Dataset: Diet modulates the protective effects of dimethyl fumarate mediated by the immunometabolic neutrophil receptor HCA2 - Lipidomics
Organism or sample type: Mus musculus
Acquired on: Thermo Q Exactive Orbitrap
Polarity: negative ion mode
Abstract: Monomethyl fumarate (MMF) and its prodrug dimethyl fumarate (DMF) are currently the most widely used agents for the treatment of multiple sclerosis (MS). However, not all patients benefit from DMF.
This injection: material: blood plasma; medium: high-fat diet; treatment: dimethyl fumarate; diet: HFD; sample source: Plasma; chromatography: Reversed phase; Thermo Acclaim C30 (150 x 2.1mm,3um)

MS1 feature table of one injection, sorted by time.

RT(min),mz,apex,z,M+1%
36.70,1472.734,1.4e5,-,-
36.70,1139.807,1.4e5,-,-
36.70,1098.804,1.4e5,-,-
36.70,820.892,1.4e5,-,-
36.70,731.880,1.4e5,-,-
36.70,826.854,1.4e5,-,-
36.70,799.868,1.4e5,-,-
36.70,867.856,1.2e5,-,-
36.70,1486.750,1.2e5,-,-
36.70,1275.781,1.2e5,-,-
36.70,833.862,1.2e5,-,-
36.70,1201.282,1.1e5,2,83
36.70,956.868,1.1e5,-,-
36.70,684.917,1.1e5,-,-
36.70,1377.761,1.1e5,1,35
36.70,690.880,1.0e5,-,-
36.70,976.846,1.0e5,-,-
36.70,888.881,1.0e5,-,-
36.70,752.905,9.7e4,-,-
36.70,1024.856,9.5e4,-,-
36.70,1554.737,9.2e4,-,-
36.70,537.768,8.8e4,-,-
36.70,1092.843,8.2e4,-,-
36.70,1044.833,8.0e4,-,-
36.70,1242.776,8.0e4,-,-
36.70,1112.819,8.0e4,-,-
36.70,1452.751,7.5e4,-,-
36.70,1479.746,7.0e4,-,-
36.70,697.888,7.0e4,-,-
36.70,1160.828,6.9e4,-,-
36.70,772.882,6.4e4,-,-
36.70,908.859,6.1e4,-,-
36.70,1228.817,6.0e4,-,-
36.70,551.785,5.6e4,-,-
36.70,840.870,5.2e4,-,-
36.70,1340.750,4.2e4,-,-
36.77,452.923,4.6e5,1,12
36.77,534.926,4.4e5,1,11
36.77,1030.817,2.3e5,-,-
36.77,969.838,2.0e5,-,-
36.77,1071.819,2.0e5,-,-
36.77,384.935,1.9e5,-,-
36.77,1234.775,1.4e5,-,-
36.77,672.859,6.6e4,-,-
36.77,668.842,5.6e4,-,-
36.77,740.848,5.5e4,-,-
36.77,1432.767,5.2e4,-,-
36.77,736.830,5.2e4,-,-
36.77,606.039,5.2e4,1,44
36.77,1445.745,5.0e4,-,-
36.77,1172.785,4.7e4,-,-
36.77,804.817,4.3e4,-,-
36.77,532.866,4.3e4,-,-
36.77,750.844,4.3e4,-,-
36.77,704.896,4.1e4,-,-
36.77,780.878,4.1e4,-,-
36.77,398.951,4.1e4,-,-
36.77,818.833,4.0e4,-,-
36.77,1392.773,4.0e4,-,-
36.77,614.870,3.7e4,-,-
36.80,762.851,1.8e5,-,-
36.80,830.839,1.8e5,-,-
36.80,626.876,1.6e5,-,-
36.80,458.001,1.5e5,-,-
36.80,898.828,1.3e5,-,-
36.80,558.888,1.1e5,-,-
36.80,966.815,1.1e5,-,-
36.80,844.855,7.1e4,-,-
36.80,776.867,6.8e4,-,-
36.80,490.900,6.3e4,-,-
36.80,912.843,6.3e4,-,-
36.80,1034.805,5.8e4,-,-
36.80,902.840,5.7e4,-,-
36.80,980.831,4.6e4,-,-
36.80,850.904,4.5e4,-,-
36.80,918.891,4.3e4,-,-
36.80,600.855,4.0e4,-,-
36.83,383.982,1.9e5,-,-
36.83,694.863,1.6e5,-,-
36.83,532.020,9.1e4,1,44
36.83,598.855,4.3e4,-,-
36.85,394.891,4.5e4,-,-
36.85,734.830,3.7e4,-,-
36.85,666.842,3.6e4,-,-
36.87,834.850,7.9e4,-,-
36.87,630.887,7.7e4,-,-
36.92,483.797,5.3e4,-,-
37.05,469.783,7.1e4,-,-
